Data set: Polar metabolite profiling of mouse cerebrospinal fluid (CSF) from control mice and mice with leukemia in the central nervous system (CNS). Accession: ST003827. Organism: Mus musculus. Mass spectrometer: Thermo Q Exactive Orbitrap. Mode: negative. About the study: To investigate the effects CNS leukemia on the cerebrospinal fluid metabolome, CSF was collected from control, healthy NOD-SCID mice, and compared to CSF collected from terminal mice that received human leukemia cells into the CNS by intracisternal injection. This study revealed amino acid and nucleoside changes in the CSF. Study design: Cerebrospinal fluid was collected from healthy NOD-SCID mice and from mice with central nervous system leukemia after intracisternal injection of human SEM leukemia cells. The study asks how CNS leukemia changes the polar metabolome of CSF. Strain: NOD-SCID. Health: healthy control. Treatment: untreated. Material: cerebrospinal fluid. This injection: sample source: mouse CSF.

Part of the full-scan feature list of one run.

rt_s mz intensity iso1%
426 279.053 1.1e6 -
427 307.048 5.6e6 -
427 306.053 1.5e6 -
427 144.067 1.4e6 -
427 350.078 1.2e6 -
427 206.067 4.9e5 -
428 327.057 4.4e6 -
428 369.014 3.5e6 -
428 345.027 2.1e6 14
428 305.069 2.0e6 -
428 146.046 1.2e6 -
428 289.141 1.0e6 -
428 201.113 9.8e5 -
428 344.031 9.1e5 -
428 430.018 6.5e5 -
428 537.009 5.7e5 -
428 473.075 4.8e5 -
429 465.070 1.5e6 -
429 333.063 7.1e5 -
429 359.044 4.9e5 -
429 322.123 4.8e5 -
430 730.993 5.8e6 -
430 407.064 3.7e6 11
430 187.072 3.3e6 -
430 133.051 3.2e6 -
430 161.046 3.1e6 -
430 147.066 2.3e6 -
430 313.057 2.1e6 -
430 315.073 2.0e6 16
430 290.059 2.0e6 19
430 507.081 2.0e6 -
430 116.035 1.9e6 -
430 169.018 1.8e6 -
430 151.051 1.7e6 -
430 539.007 1.6e6 24
430 203.056 1.5e6 -
430 229.987 1.2e6 -
430 463.090 1.1e6 -
430 433.080 1.1e6 -
430 169.062 1.0e6 -
430 406.068 1.0e6 -
430 386.973 9.5e5 -
430 389.054 8.3e5 -
430 394.944 7.6e5 -
430 123.056 7.5e5 -
430 421.080 7.5e5 -
430 403.089 7.3e5 -
430 215.056 7.1e5 -
430 434.063 6.8e5 -
430 403.069 6.7e5 -
430 390.075 6.7e5 -
430 230.067 6.6e5 -
430 318.064 6.3e5 -
430 557.985 6.1e5 -
430 505.101 5.6e5 -
430 447.059 5.6e5 -
430 506.084 5.2e5 -
430 491.085 4.8e5 -
431 435.060 2.0e6 -
431 319.048 1.7e6 -
431 247.063 1.4e6 -
431 569.019 9.0e5 -
431 495.080 8.3e5 -
431 378.988 7.6e5 -
431 378.074 4.8e5 -
431 292.011 4.3e6 14
431 155.046 3.2e6 -
431 142.015 2.9e6 -
431 329.019 2.8e6 -
431 322.005 2.6e6 22
431 137.036 2.4e6 -
431 379.069 2.1e6 -
431 322.997 2.0e6 -
431 365.022 2.0e6 -
431 557.020 2.0e6 24
431 363.075 1.7e6 -
431 418.067 1.6e6 -
431 188.057 1.6e6 -
431 152.035 1.5e6 -
431 167.005 1.5e6 -
431 393.049 1.4e6 -
431 91.249 1.4e6 -
431 122.007 1.4e6 -
431 437.075 1.3e6 -
431 368.982 1.3e6 -
431 246.030 1.3e6 -
431 232.046 1.1e6 -
431 395.064 1.1e6 -
431 335.079 1.1e6 -
431 368.993 1.1e6 -
431 451.091 9.6e5 -
431 391.070 9.4e5 -
431 537.090 9.4e5 -
431 108.004 9.2e5 -
431 479.085 9.0e5 -
431 361.044 8.6e5 -
431 364.058 8.4e5 -
431 273.062 8.2e5 -
431 452.041 7.9e5 -
431 91.029 7.9e5 -
431 283.046 7.7e5 -
431 364.803 7.7e5 -
431 334.022 6.8e5 -
431 579.103 6.8e5 -
431 437.094 6.7e5 -
431 320.080 6.6e5 -
431 315.053 6.3e5 -
431 475.090 6.3e5 -
431 389.040 6.2e5 -
431 400.056 6.2e5 -
431 605.118 5.9e5 -
431 148.033 5.7e5 -
431 319.035 5.0e5 -
431 588.039 5.0e5 -
431 345.064 4.9e5 -
431 257.067 4.8e5 -
431 277.011 4.8e5 -
432 247.027 4.1e6 11
432 395.047 3.2e6 24
432 419.051 1.3e6 -
432 292.068 1.3e6 -
432 401.040 9.2e5 -
432 409.080 7.9e5 -
432 504.987 7.6e5 -
433 127.004 5.6e6 -
433 116.072 5.1e6 -
433 411.025 5.0e6 22
433 203.037 4.6e6 -
433 90.028 4.1e6 -
433 204.051 3.6e6 -
433 593.960 2.3e6 26
433 174.041 2.2e6 -
433 236.049 1.9e6 -
433 272.972 1.9e6 -
433 83.014 1.6e6 -
433 139.999 1.5e6 -
433 277.038 1.3e6 -
433 387.059 1.3e6 -
433 318.051 1.2e6 -
433 436.091 1.2e6 -
433 303.072 1.2e6 -
433 157.014 8.8e5 -
433 217.108 8.6e5 -
433 102.020 8.5e5 -
433 241.020 8.3e5 -
433 394.081 8.3e5 37
433 301.038 8.0e5 -
433 156.030 7.4e5 -
433 194.039 7.3e5 -
433 158.046 6.6e5 -
433 276.053 6.5e5 -
433 245.067 6.5e5 -
433 301.076 6.1e5 -
433 373.043 5.6e5 -
433 408.096 5.6e5 -
433 355.976 5.0e5 -
433 405.085 5.0e5 -
433 509.096 4.8e5 -
433 332.063 4.7e5 -
434 249.062 2.9e6 12
434 329.052 1.8e6 -
434 381.970 1.4e6 -
434 367.052 1.4e6 -
434 397.063 6.6e5 -
434 536.108 5.2e5 -
434 393.096 4.9e5 -
434 384.079 4.8e5 -
435 211.025 5.6e6 -
435 76.012 5.5e6 -
435 189.041 5.1e6 -
435 122.086 4.7e6 -
435 154.015 4.5e6 -
435 169.014 4.1e6 -
435 113.024 4.0e6 -
435 300.073 3.9e6 -
435 277.057 3.5e6 -
435 405.049 2.5e6 -
435 377.054 2.3e6 -
435 72.993 2.2e6 -
435 387.039 2.0e6 -
435 77.013 1.8e6 -
435 362.042 1.5e6 -
435 364.070 1.3e6 -
435 255.015 1.3e6 -
435 357.047 1.1e6 -
435 201.004 9.0e5 -
435 179.056 8.6e5 -
435 173.046 8.5e5 -
435 208.055 8.1e5 -
435 353.073 7.1e5 -
435 404.053 6.8e5 -
435 341.052 6.5e5 -
435 313.021 6.4e5 -
435 296.476 6.4e5 -
435 287.008 6.0e5 -
435 335.081 5.6e5 -
435 398.959 5.2e5 -
435 494.096 4.6e5 -
436 419.064 1.1e6 -
436 401.054 7.6e5 -
436 430.068 7.4e5 -
436 383.062 5.1e5 -
436 353.037 5.3e6 -
436 363.038 5.3e6 16
436 362.054 5.1e6 26
436 323.026 4.7e6 15
436 463.054 3.4e6 16
436 505.065 3.2e6 20
436 337.067 2.3e6 -
436 332.031 2.2e6 -
436 230.011 2.2e6 -
436 527.008 2.1e6 25
436 355.052 1.6e6 -
436 361.059 1.6e6 -
436 354.068 1.3e6 -
436 222.099 1.3e6 -
436 227.020 1.3e6 -
436 417.049 1.2e6 -
436 433.066 1.1e6 -
436 289.038 1.1e6 -
436 477.070 1.0e6 -
436 220.083 9.4e5 -
436 462.058 7.7e5 -
436 150.002 7.3e5 -
436 376.058 7.2e5 -
436 317.033 6.7e5 -
436 223.046 6.6e5 -
436 212.028 6.6e5 -
436 337.042 6.5e5 -
436 332.043 6.2e5 -
436 421.100 6.0e5 -
436 504.068 6.0e5 -
436 305.033 6.0e5 -
436 409.063 5.6e5 -
436 369.068 5.5e5 -
436 346.023 5.1e5 -
436 341.037 5.1e5 -
436 429.068 4.9e5 -
436 349.042 4.7e5 -
437 393.068 8.4e5 -
438 304.068 4.0e6 -
438 333.019 2.3e6 -
438 327.960 2.2e6 -
438 151.026 2.0e6 -
438 120.070 1.5e6 -
438 182.994 1.5e6 -
438 275.997 1.2e6 -
438 347.043 6.5e5 -
438 354.040 6.4e5 -
438 325.042 5.8e5 -
438 376.033 5.7e5 -
438 439.074 5.7e5 -
438 386.042 5.1e5 -
438 169.062 5.0e5 -
439 116.007 3.0e6 -
439 205.036 2.7e6 -
439 279.036 2.5e6 -
439 143.035 1.9e6 -
439 333.047 1.9e6 -
439 289.029 1.8e6 -
439 277.020 1.4e6 -
439 298.003 1.3e6 -
439 290.069 1.2e6 -
439 332.071 1.2e6 -
439 274.057 1.0e6 -
439 256.047 8.0e5 -
439 403.033 7.5e5 -
439 130.015 7.3e5 -
439 469.084 6.9e5 -
439 360.039 6.1e5 -
439 437.058 6.1e5 -
439 284.041 5.6e5 -
439 375.038 5.5e5 -
439 360.094 5.5e5 -
439 426.089 5.3e5 -
439 411.079 5.1e5 -
439 197.030 4.9e5 -
439 349.022 4.8e5 -
439 313.041 4.6e5 -
440 309.083 2.9e6 -
440 392.065 1.7e6 -
440 535.075 1.6e6 21
440 315.036 6.3e5 -
441 175.025 3.4e6 -
441 126.905 1.9e6 -
441 308.071 1.6e6 -
441 433.044 1.5e6 -
441 425.058 1.1e6 -
441 120.061 1.1e6 -
441 333.083 1.1e6 -
441 215.068 1.0e6 -
441 156.030 1.0e6 -
441 231.015 1.0e6 -
441 273.073 9.9e5 -
441 202.072 9.2e5 -
441 127.040 9.0e5 -
441 349.059 8.8e5 -
441 145.051 7.4e5 -
441 154.051 7.0e5 -
441 196.083 6.7e5 -
441 499.094 6.6e5 -
441 270.062 6.3e5 -
441 373.023 5.6e5 -
441 260.078 5.4e5 -
441 534.078 5.3e5 -
441 467.069 4.8e5 -
442 166.072 4.7e6 -
442 360.027 4.1e6 -
442 390.037 3.0e6 -
442 234.034 2.7e6 26
442 271.046 1.7e6 -
442 152.996 1.7e6 -
442 120.061 1.5e6 -
442 73.029 1.2e6 -
442 190.072 1.1e6 -
442 221.067 1.0e6 -
442 131.024 9.5e5 -
442 334.078 8.8e5 -
442 246.034 7.5e5 -
442 218.067 7.2e5 -
442 362.082 7.0e5 -
442 234.099 5.5e5 -
442 455.069 5.5e5 -
442 242.067 5.4e5 -
442 358.079 5.2e5 -
442 346.079 5.0e5 -
442 290.088 4.6e5 -
444 320.080 2.2e6 -
444 384.051 9.2e5 -
444 227.068 5.5e5 -
444 406.044 5.4e5 -
444 311.041 4.8e5 -
444 361.078 5.2e6 -
444 171.041 4.7e6 -
444 87.009 3.7e6 -
444 345.047 3.3e6 -
444 241.036 3.3e6 -
444 160.025 2.7e6 -
444 264.073 2.5e6 -
444 317.052 2.2e6 -
444 343.068 2.0e6 -
444 391.089 1.8e6 22
444 360.066 1.7e6 -
444 350.082 1.4e6 9
444 114.056 1.4e6 -
444 124.040 1.3e6 -
444 173.057 1.3e6 -
444 243.015 1.2e6 -
444 130.999 1.2e6 -
444 246.062 1.2e6 -
444 503.049 1.2e6 -
444 321.083 1.1e6 -
444 407.084 1.1e6 -
444 396.971 1.0e6 -
444 369.047 9.9e5 -
444 228.052 9.1e5 -
444 319.988 8.2e5 -
444 223.025 8.0e5 -
444 464.122 6.6e5 -
444 330.084 6.4e5 -
444 401.073 5.5e5 -
444 318.083 5.4e5 -
444 319.083 5.1e5 -
444 272.078 4.9e5 -
444 240.023 4.7e5 -
444 312.037 4.7e5 -
445 276.073 7.2e5 -
446 159.030 4.3e6 -
446 259.046 2.8e6 -
446 431.064 2.1e6 -
446 245.078 1.9e6 -
446 377.073 1.7e6 -
446 140.035 1.7e6 -
446 192.088 1.7e6 -
446 201.052 1.5e6 -
446 299.041 1.5e6 -
446 249.126 1.5e6 -
446 132.030 1.4e6 -
446 204.023 1.4e6 -
446 347.063 1.2e6 -
446 321.047 1.2e6 -
446 221.030 1.2e6 -
446 196.025 1.1e6 -
446 104.035 1.0e6 -
446 244.046 9.5e5 -
446 186.077 8.7e5 -
446 118.051 8.4e5 -
446 176.020 8.3e5 -
446 139.040 8.2e5 -
446 232.083 8.2e5 -
446 393.105 7.8e5 -
446 460.901 7.8e5 -
446 399.058 7.7e5 -
446 255.051 7.5e5 -
446 253.036 7.5e5 -
446 150.049 6.8e5 -
446 390.105 6.1e5 -
446 121.073 4.9e5 -
446 147.066 4.9e5 -
446 344.071 4.7e5 -
